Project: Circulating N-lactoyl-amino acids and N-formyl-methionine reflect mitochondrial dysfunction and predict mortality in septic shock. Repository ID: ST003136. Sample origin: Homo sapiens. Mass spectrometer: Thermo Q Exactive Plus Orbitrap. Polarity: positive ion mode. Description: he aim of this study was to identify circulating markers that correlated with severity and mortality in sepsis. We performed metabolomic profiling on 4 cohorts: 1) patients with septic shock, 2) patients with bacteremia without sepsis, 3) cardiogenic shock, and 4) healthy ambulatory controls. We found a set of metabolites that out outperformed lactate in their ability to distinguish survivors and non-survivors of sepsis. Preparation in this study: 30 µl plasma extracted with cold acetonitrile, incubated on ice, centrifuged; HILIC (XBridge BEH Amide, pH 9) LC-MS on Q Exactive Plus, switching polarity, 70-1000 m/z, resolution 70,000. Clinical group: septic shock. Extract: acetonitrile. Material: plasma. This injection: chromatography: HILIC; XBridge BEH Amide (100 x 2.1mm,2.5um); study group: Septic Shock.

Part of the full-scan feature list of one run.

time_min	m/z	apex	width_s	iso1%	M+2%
4.54	217.118	3.5e5	6	-	-
4.54	203.053	3.2e5	7	-	-
4.54	148.043	3.2e5	6	-	-
4.54	215.064	3.1e5	5	-	-
4.54	433.071	2.5e5	5	-	-
4.54	239.100	2.4e5	5	-	-
4.54	408.099	2.3e5	6	-	-
4.54	102.037	2.1e5	6	-	-
4.54	148.114	1.9e5	6	-	-
4.54	175.071	1.8e5	5	-	-
4.54	189.123	1.2e5	6	-	-
4.54	151.055	1.2e5	5	-	-
4.54	144.982	1.2e5	61	-	-
4.54	159.065	1.1e5	6	-	-
4.54	170.118	9.2e4	5	-	-
4.54	317.056	8.9e4	17	-	-
4.54	97.040	8.1e4	74	-	-
4.54	72.044	6.5e4	7	-	-
4.54	90.091	6.1e4	26	-	-
4.56	247.079	1.3e6	4	-	-
4.56	102.055	7.8e5	6	-	-
4.56	200.128	6.2e5	6	-	-
4.56	261.217	5.5e5	5	-	-
4.56	157.061	5.5e5	5	-	-
4.56	302.196	3.4e5	11	-	-
4.56	87.026	2.7e5	6	-	-
4.56	151.058	2.6e5	5	-	-
4.56	195.113	1.8e5	5	-	-
4.56	240.121	1.8e5	5	-	-
4.56	219.136	8.7e4	6	-	-
4.56	103.530	7.6e4	5	-	-
4.56	216.033	4.9e4	5	-	-
4.58	418.025	1.0e6	5	-	-
4.58	519.088	7.2e5	6	-	-
4.58	390.009	5.1e5	4	-	-
4.58	440.006	4.2e5	4	-	-
4.58	561.073	3.5e5	4	-	-
4.58	211.071	2.5e5	6	-	-
4.58	563.070	1.2e5	6	-	-
4.58	157.975	7.3e4	12	-	-
4.60	743.177	1.0e6	5	68	-
4.60	983.240	6.4e5	5	-	-
4.60	503.615	3.8e5	5	-	-
4.60	324.058	3.5e5	9	-	-
4.60	104.118	2.0e5	15	-	-
4.62	961.257	1.1e6	5	67	-
4.62	598.210	7.0e5	5	-	-
4.62	624.226	6.6e5	7	-	-
4.62	732.687	5.9e5	6	-	-
4.62	224.116	5.8e5	5	-	-
4.62	125.004	4.3e5	8	-	-
4.62	258.024	4.2e5	6	-	-
4.62	126.012	3.9e5	7	-	-
4.62	364.251	3.6e5	6	-	-
4.62	361.233	3.4e5	5	-	-
4.62	156.022	3.0e5	5	-	-
4.62	260.149	2.5e5	7	-	-
4.62	227.005	2.2e5	7	-	-
4.64	275.197	5.9e5	6	-	-
4.64	328.139	3.0e5	11	-	-
4.64	248.199	2.5e5	9	-	-
4.66	325.152	8.1e5	7	-	-
4.66	156.042	6.1e5	9	-	-
4.66	299.137	5.4e5	5	-	-
4.66	262.178	5.3e5	5	-	-
4.66	378.260	4.5e5	5	-	-
4.66	390.296	4.2e5	5	-	-
4.66	71.798	3.3e5	6	-	-
4.66	71.073	2.0e5	9	-	-
4.66	118.789	2.0e5	7	-	-
4.66	116.107	1.8e5	15	-	-
4.66	117.390	1.7e5	5	-	-
4.66	334.159	1.6e5	12	-	-
4.68	144.082	9.5e5	8	-	-
4.68	143.164	7.8e5	6	-	-
4.68	102.055	4.1e5	9	-	-
4.68	343.223	3.4e5	8	-	-
4.68	82.065	2.4e5	9	-	-
4.68	243.071	2.2e5	7	-	-
4.68	333.202	2.1e5	4	-	-
4.70	144.161	1.1e6	8	-	-
4.70	152.068	4.3e5	7	-	-
4.70	118.130	3.1e5	18	-	-
4.70	320.229	1.8e5	8	-	-
4.70	146.102	1.7e5	11	-	-
4.70	70.065	1.5e5	13	-	-
4.72	346.245	2.8e5	7	-	-
4.72	118.095	1.9e5	20	-	-
4.74	178.086	6.3e5	6	-	-
4.74	708.135	5.1e5	5	-	-
4.74	98.096	4.7e5	8	-	-
4.74	156.077	3.4e5	18	-	-
4.74	605.625	3.0e5	5	-	-
4.74	386.117	2.5e5	18	-	-
4.74	228.010	2.1e5	5	-	-
4.74	419.622	1.8e5	6	-	-
4.74	427.023	1.7e5	5	-	-
4.74	188.139	1.1e5	6	-	-
4.76	411.049	1.3e6	5	-	-
4.76	643.380	1.1e6	5	36	-
4.76	94.065	9.4e5	6	-	-
4.76	293.056	8.7e5	6	-	-
4.76	271.075	7.7e5	8	-	-
4.76	648.335	7.3e5	5	-	-
4.76	177.135	7.0e5	5	-	-
4.76	402.077	6.9e5	5	-	-
4.76	277.212	5.8e5	6	-	-
4.76	244.079	3.0e5	6	-	-
4.76	200.128	3.0e5	9	-	-
4.76	358.113	2.4e5	6	-	-
4.76	233.063	2.2e5	5	-	-
4.76	351.062	2.1e5	5	-	-
4.76	226.045	1.7e5	5	-	-
4.76	108.044	1.2e5	5	-	-
4.76	207.059	1.2e5	7	-	-
4.76	164.071	1.1e5	6	-	-
4.78	396.069	1.3e6	5	-	-
4.78	134.118	7.7e5	7	-	-
4.78	95.049	7.0e5	6	-	-
4.78	105.104	6.6e5	6	-	-
4.78	180.049	5.7e5	5	-	-
4.78	118.065	4.5e5	6	-	-
4.78	183.079	2.9e5	5	-	-
4.78	121.065	2.8e5	6	-	-
4.78	179.005	2.5e5	5	-	-
4.78	107.049	1.8e5	5	-	-
4.78	190.026	1.4e5	5	-	-
4.80	91.054	1.1e6	7	10	9
4.80	372.066	1.1e6	5	18	-
4.80	721.144	5.3e5	5	-	-
4.80	168.044	3.1e5	6	-	-
4.80	291.105	2.5e5	5	-	-
4.80	348.069	2.5e5	6	-	-
4.80	707.190	2.1e5	5	-	-
4.80	201.160	1.7e5	5	-	-
4.80	256.300	1.3e5	18	-	-
4.80	113.060	9.2e4	8	-	-
4.80	100.039	6.1e4	12	-	-
4.82	148.097	1.1e6	4	-	-
4.82	246.108	1.0e6	6	-	-
4.82	122.081	6.9e5	13	-	-
4.82	281.150	6.2e5	5	-	-
4.82	160.037	4.5e5	5	-	-
4.82	255.134	3.5e5	5	-	-
4.82	337.175	8.5e4	8	-	-
4.82	416.166	7.3e4	7	-	-
4.84	119.016	1.2e6	8	-	-
4.84	699.161	1.1e6	6	38	-
4.84	387.150	6.7e5	7	-	-
4.84	463.138	6.0e5	5	-	-
4.84	404.617	4.6e5	6	40	-
4.84	196.108	4.2e5	5	-	-
4.84	459.197	2.8e5	6	-	-
4.84	477.153	2.4e5	6	-	-
4.84	449.176	2.2e5	5	-	-
4.84	90.091	1.6e5	15	-	-
4.84	121.012	1.1e5	6	-	-
4.86	201.984	5.9e5	7	-	-
4.86	277.176	5.0e5	6	-	-
4.86	655.198	4.0e5	5	-	-
4.86	136.043	2.3e5	9	-	-
4.86	297.144	2.1e5	6	-	-
4.86	515.198	2.1e5	3	-	-
4.86	388.135	1.5e5	8	-	-
4.86	175.071	1.4e5	7	-	-
4.86	134.060	1.2e5	7	-	-
4.87	303.191	1.2e6	6	19	-
4.87	188.103	9.3e5	8	-	-
4.87	373.160	6.3e5	9	16	-
4.87	487.192	4.0e5	5	-	-
4.87	802.194	3.8e5	5	-	-
4.87	74.024	3.7e5	7	-	-
4.87	372.140	3.1e5	6	-	-
4.87	118.044	3.1e5	6	-	-
4.87	172.096	1.8e5	8	-	-
4.87	118.068	1.7e5	7	-	-
4.87	73.078	1.5e5	6	-	-
4.87	927.207	1.2e5	6	-	-
4.87	498.084	1.2e5	8	-	-
4.87	237.087	1.1e5	11	-	-
4.87	96.081	1.0e5	8	-	-
4.87	118.105	9.8e4	11	-	-
4.87	92.037	8.9e4	13	-	-
4.87	217.118	8.8e4	5	-	-
4.87	153.067	8.1e4	6	-	-
4.89	243.101	1.1e6	6	-	-
4.89	725.128	4.3e5	6	20	-
4.89	137.027	2.9e5	4	-	-
4.89	159.113	2.5e5	7	-	-
4.89	98.035	1.6e5	11	-	-
4.89	162.050	1.6e5	9	-	-
4.89	222.097	8.8e4	12	-	-
4.91	251.036	7.0e5	5	-	-
4.91	523.048	6.5e5	5	-	-
4.91	773.077	6.0e5	5	-	-
4.91	398.033	5.7e5	6	-	-
4.91	300.175	5.3e5	6	-	-
4.91	167.048	5.1e5	6	-	-
4.91	158.081	4.7e5	5	-	-
4.91	130.050	4.2e5	6	-	-
4.91	108.011	3.9e5	7	-	-
4.91	143.049	2.8e5	5	-	-
4.91	127.021	2.8e5	6	-	-
4.91	493.130	2.7e5	5	-	-
4.91	124.087	2.6e5	7	-	-
4.91	850.143	2.0e5	5	-	-
4.91	228.098	2.0e5	6	-	-
4.91	600.114	1.9e5	6	-	-
4.91	115.061	1.9e5	7	-	-
4.91	120.102	1.7e5	6	-	-
4.91	219.146	1.5e5	7	-	-
4.91	136.022	1.5e5	44	-	-
4.91	127.019	1.2e5	5	-	-
4.91	872.124	1.0e5	5	-	-
4.91	99.067	9.5e4	6	-	-
4.91	200.997	8.8e4	11	-	-
4.91	98.071	7.5e4	8	-	-
4.91	111.055	5.5e4	8	-	-
4.93	294.155	8.4e5	7	-	-
4.93	273.018	2.6e5	5	-	-
4.93	125.071	2.5e5	9	-	-
4.93	174.112	2.4e5	15	-	-
4.93	420.015	2.1e5	5	-	-
4.93	198.074	1.8e5	7	-	-
4.93	244.111	1.5e5	8	-	-
4.93	747.110	1.2e5	6	-	-
4.93	172.073	8.4e4	6	-	-
4.93	97.040	7.9e4	11	-	-
4.93	90.055	7.1e4	6	-	-
4.93	110.071	6.0e4	9	-	-
4.95	128.071	7.6e5	8	-	-
4.95	316.137	5.2e5	10	-	-
4.95	322.157	3.4e5	9	-	-
4.95	431.166	3.2e5	5	-	-
4.95	100.112	3.1e5	5	-	-
4.95	199.001	2.1e5	12	-	-
4.95	180.102	2.0e5	5	-	-
4.95	622.095	1.3e5	8	-	-
4.95	143.118	9.3e4	7	-	-
4.95	441.996	7.5e4	5	-	-
4.97	229.124	7.3e5	6	-	-
4.97	141.065	6.4e5	7	-	-
4.97	497.081	5.5e5	11	-	-
4.97	347.217	5.0e5	6	-	-
4.97	206.136	4.5e5	6	-	-
4.97	104.992	2.6e5	8	-	-
4.97	363.212	1.8e5	5	-	-
4.97	202.544	1.4e5	6	-	-
4.97	644.077	1.2e5	7	-	-
4.97	350.049	1.2e5	5	-	-
4.97	203.035	1.1e5	5	-	-
4.99	205.121	1.0e6	6	-	-
4.99	251.136	7.7e5	6	-	-
4.99	196.023	6.9e5	7	-	-
4.99	167.031	3.8e5	5	-	-
4.99	208.139	2.9e5	9	-	-
4.99	519.063	2.5e5	7	-	-
4.99	220.004	2.3e5	6	-	-
4.99	254.111	2.3e5	7	-	-
4.99	316.982	1.8e5	7	-	-
4.99	721.143	1.7e5	5	-	-
4.99	185.960	1.6e5	8	-	-
4.99	232.129	1.3e5	9	-	-
4.99	457.182	8.5e4	5	-	-
5.01	160.034	1.3e6	5	-	-
5.01	372.066	9.6e5	6	16	-
5.01	230.152	6.9e5	6	-	-
5.01	198.053	3.6e5	6	-	-
5.01	246.095	3.5e5	6	-	-
5.01	168.063	2.1e5	8	-	-
5.01	241.085	1.7e5	6	-	-
5.01	201.044	1.6e5	23	-	-
5.01	317.140	8.1e4	7	-	-
5.03	84.081	1.3e6	8	-	-
5.03	169.986	1.3e6	9	-	-
5.03	95.060	6.4e5	6	-	-
5.03	160.037	6.3e5	5	-	-
5.03	228.086	5.5e5	6	-	-
5.03	195.074	3.1e5	6	-	-
5.03	503.114	3.1e5	10	-	-
5.03	188.176	2.7e5	29	-	-
5.03	98.060	2.4e5	12	-	-
5.03	197.090	2.2e5	5	-	-
5.03	433.236	2.0e5	8	-	-
5.03	359.135	1.5e5	9	-	-
5.03	227.044	1.2e5	10	-	-
5.05	231.134	1.2e6	5	-	-
5.05	333.030	1.1e6	5	-	-
5.05	140.068	9.8e5	7	-	-
5.05	200.035	7.9e5	7	-	-
5.05	175.108	7.1e5	7	-	-
5.05	162.113	5.9e5	6	-	-
5.05	233.063	5.9e5	8	-	-
5.05	458.045	5.3e5	5	-	-
5.05	203.041	5.2e5	13	-	-
5.05	157.097	4.7e5	9	-	-
5.05	292.150	3.9e5	5	-	-
5.05	227.064	3.8e5	6	-	-
5.05	189.087	2.6e5	7	-	-
5.05	293.057	2.4e5	13	-	-
5.05	221.042	1.8e5	6	-	-
5.05	255.095	1.6e5	5	-	-
5.05	175.119	1.5e5	24	-	-
5.05	501.199	1.3e5	12	-	-
5.07	174.087	7.2e5	20	-	-
5.07	160.108	5.9e5	5	-	-
5.07	395.156	5.8e5	13	-	-
5.07	311.048	5.1e5	5	-	-
5.07	158.092	4.7e5	5	-	-
5.07	177.087	4.0e5	8	-	-
5.07	145.097	4.0e5	12	-	-
5.07	115.392	3.9e5	8	-	-
5.07	116.756	3.8e5	7	-	-
5.07	142.086	3.6e5	8	-	-
5.07	436.063	2.7e5	5	-	-
5.07	374.035	2.1e5	10	-	-
5.07	430.161	2.0e5	12	-	-
5.07	288.085	1.6e5	6	-	-
5.07	71.062	1.5e5	6	-	-
5.07	380.095	1.3e5	8	-	-
5.07	286.092	1.1e5	9	-	-
5.07	407.075	1.0e5	10	-	-
5.07	386.124	9.7e4	20	-	-
5.09	178.053	1.3e6	8	-	-
5.09	478.089	1.1e6	7	26	-
5.09	225.047	9.5e5	14	-	-
5.09	418.132	8.5e5	7	16	-
5.09	397.122	7.7e5	14	-	-
5.09	118.122	6.4e5	10	-	-
5.09	230.114	5.2e5	6	-	-
5.09	528.133	4.9e5	5	-	-
5.09	567.277	4.6e5	5	-	-
5.09	359.124	3.2e5	10	-	-
5.09	88.039	2.8e5	10	-	-
5.09	187.071	2.4e5	5	-	-
5.09	390.105	2.3e5	15	-	-
5.09	227.083	2.3e5	15	-	-
5.09	643.379	2.3e5	7	-	-
5.09	108.048	1.8e5	5	-	-
5.09	416.087	1.1e5	5	-	-
5.09	329.207	7.1e4	7	-	-
5.11	152.071	1.2e6	10	-	-
5.11	648.335	7.6e5	6	37	-
5.11	165.055	7.5e5	12	-	-
5.11	391.102	7.1e5	15	13	-
5.11	169.058	6.2e5	5	-	-
5.11	221.063	4.0e5	15	-	-
5.11	264.570	3.1e5	7	26	-
5.11	516.072	2.8e5	7	-	-
5.11	123.044	2.6e5	10	-	-
5.11	165.076	2.4e5	3	-	-
5.11	456.106	2.0e5	9	-	-
5.11	262.140	1.5e5	5	-	-
5.13	142.063	1.0e6	5	-	-
5.13	218.114	8.8e5	6	-	-
5.13	201.087	6.4e5	6	-	-
5.13	150.077	6.4e5	5	-	-
5.13	86.060	6.2e5	7	-	-
5.13	509.163	5.9e5	5	-	-
5.13	96.068	5.0e5	3	-	-
5.13	261.088	4.8e5	7	-	-
5.13	145.108	4.7e5	9	-	-
5.13	626.353	4.7e5	5	-	-
5.13	438.096	4.6e5	7	-	-
5.13	209.062	4.4e5	7	-	-
5.13	203.061	4.2e5	12	-	-
5.13	220.118	3.8e5	9	-	-
5.13	243.095	3.7e5	5	-	-
5.13	239.106	3.5e5	10	-	-
5.13	179.043	3.0e5	3	-	-
5.13	221.113	2.9e5	5	-	-
5.13	209.081	2.9e5	13	-	-
5.13	433.127	2.8e5	6	-	-
5.13	504.207	2.7e5	5	-	-
5.13	403.142	2.4e5	13	-	-
5.13	396.126	1.9e5	17	-	-
5.13	115.050	1.9e5	5	-	-
5.13	399.126	1.8e5	8	-	-
5.13	241.129	1.7e5	8	-	-
5.13	119.049	1.6e5	9	-	-
5.13	388.133	1.3e5	9	-	-
5.13	178.071	1.2e5	9	-	-
5.13	113.071	1.2e5	9	-	-
5.13	413.096	1.1e5	9	-	-
5.13	245.113	9.1e4	5	-	-
5.13	246.153	7.5e4	15	-	-
5.15	204.087	8.4e5	6	-	-
5.15	111.055	6.9e5	15	-	-
5.15	119.016	5.8e5	7	-	-
5.15	116.114	5.3e5	9	-	-
5.15	96.044	4.7e5	7	-	-
5.15	209.063	4.4e5	13	-	-
5.15	144.066	3.1e5	17	-	-
5.15	87.044	2.6e5	7	-	-
5.15	242.067	2.4e5	10	-	-
5.15	126.055	2.3e5	15	-	-
5.15	186.076	2.3e5	6	-	-
5.15	133.061	1.9e5	5	-	-
5.15	207.066	1.5e5	12	-	-
5.15	541.083	1.4e5	9	-	-
